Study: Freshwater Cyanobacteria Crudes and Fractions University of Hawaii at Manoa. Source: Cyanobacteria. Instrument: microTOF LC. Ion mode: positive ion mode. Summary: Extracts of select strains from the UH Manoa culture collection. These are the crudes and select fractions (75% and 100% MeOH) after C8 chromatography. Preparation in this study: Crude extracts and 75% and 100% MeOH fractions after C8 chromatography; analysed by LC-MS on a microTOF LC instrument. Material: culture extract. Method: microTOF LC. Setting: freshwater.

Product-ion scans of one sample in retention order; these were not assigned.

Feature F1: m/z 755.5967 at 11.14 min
755.596  100; 753.594  11; 752.654  12; 739.493  11; 730.869  15
721.473  9; 711.385  20; 687.250  9; 681.447  10; 587.453  9
585.471  13; 563.492  9; 502.416  9; 501.373  11; 496.376  7
474.373  7; 455.881  15; 439.200  7; 417.199  8; 364.233  10
289.176  9; 236.152  14

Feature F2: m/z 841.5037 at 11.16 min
841.503  27; 839.482  100; 838.488  55; 837.472  81; 618.516  18
617.513  19; 616.496  33; 615.485  93; 613.460  16; 584.255  16
583.254  51; 565.249  12; 564.264  20; 563.250  20; 551.542  13
521.949  14; 475.232  14; 378.246  12; 377.258  17; 373.230  12
330.027  24; 210.184  15

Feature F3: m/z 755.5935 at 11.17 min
755.597  100; 753.581  25; 753.426  7; 752.642  20; 741.471  8
739.493  6; 712.375  15; 711.627  9; 711.374  7; 710.386  8
693.833  8; 657.483  10; 629.446  7; 626.953  13; 602.489  8
585.447  6; 580.368  11; 514.403  11; 496.262  7; 487.370  6
474.371  7; 236.152  8

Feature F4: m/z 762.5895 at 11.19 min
762.579  100; 761.039  32; 760.606  67; 760.354  19; 760.082  33
759.703  21; 759.562  36; 758.755  38; 757.526  23; 719.009  26
706.823  22; 650.450  40; 587.463  23; 569.440  21; 520.333  19
501.386  20; 447.279  25; 430.943  26; 370.157  21; 289.849  21
246.119  19; 194.998  20

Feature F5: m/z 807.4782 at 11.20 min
807.469  100; 805.466  90; 803.609  29; 722.483  15; 721.387  17
691.283  16; 679.418  17; 673.351  17; 626.506  16; 625.454  18
621.363  22; 551.272  20; 528.230  23; 527.219  16; 511.243  25
449.222  22; 342.215  21; 341.202  34; 263.093  18; 247.241  19
198.962  24; 150.126  34

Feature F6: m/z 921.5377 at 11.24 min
921.529  38; 919.558  22; 919.168  26; 917.971  21; 664.908  21
645.229  81; 644.221  41; 643.231  100; 642.229  42; 628.566  21
628.230  27; 627.214  57; 625.213  70; 595.247  34; 591.242  34
583.220  23; 574.190  24; 570.277  21; 498.181  26; 491.234  28
383.222  26; 348.244  26

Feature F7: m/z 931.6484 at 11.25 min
931.643  100; 929.396  16; 928.681  28; 871.625  27; 868.633  19
866.498  26; 865.502  55; 864.485  55; 863.490  86; 813.491  13
719.436  15; 618.522  15; 616.305  13; 584.260  15; 583.257  35
362.164  14; 324.110  20; 323.106  38; 308.155  13; 305.105  26
278.108  23; 261.112  20

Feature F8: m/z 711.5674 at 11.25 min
711.571  100; 709.576  12; 708.594  8; 692.608  6; 690.429  11
645.362  6; 633.434  7; 629.456  8; 615.498  6; 613.469  18
599.566  7; 573.539  8; 570.124  7; 551.317  6; 481.338  6
461.396  14; 453.353  7; 439.160  6; 418.398  11; 351.332  12
293.168  9; 165.087  8

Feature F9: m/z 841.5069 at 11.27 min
841.503  39; 839.632  30; 839.480  100; 838.473  57; 838.105  13
837.491  34; 802.059  14; 711.474  14; 617.506  50; 616.502  32
615.494  84; 604.289  17; 603.284  22; 584.255  19; 583.250  41
579.270  12; 569.379  13; 481.366  12; 403.243  13; 379.289  16
329.022  19; 313.268  13

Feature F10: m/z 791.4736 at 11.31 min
791.485  100; 789.523  29; 788.603  20; 787.515  23; 771.521  25
769.510  25; 750.559  18; 747.350  18; 650.977  26; 645.411  21
597.517  14; 563.644  26; 537.337  18; 518.242  14; 516.284  14
515.314  16; 497.342  23; 489.250  18; 461.547  27; 437.185  16
410.327  21; 198.969  55

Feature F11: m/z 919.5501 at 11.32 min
915.753  24; 904.002  24; 824.052  24; 678.289  27; 643.224  100
642.211  20; 639.272  24; 637.258  20; 625.208  31; 593.246  23
592.252  42; 591.253  78; 584.207  29; 573.249  19; 559.580  27
553.285  20; 536.240  22; 531.256  34; 520.232  21; 485.220  20
447.238  19; 315.076  19

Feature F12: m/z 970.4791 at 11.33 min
967.809  23; 967.641  20; 967.410  23; 967.032  19; 866.502  32
865.495  45; 864.485  40; 863.491  100; 756.491  18; 693.263  16
672.276  18; 583.256  21; 571.373  16; 563.139  15; 549.224  18
515.792  19; 444.264  28; 434.231  15; 379.239  18; 325.204  14
309.242  18; 231.066  19
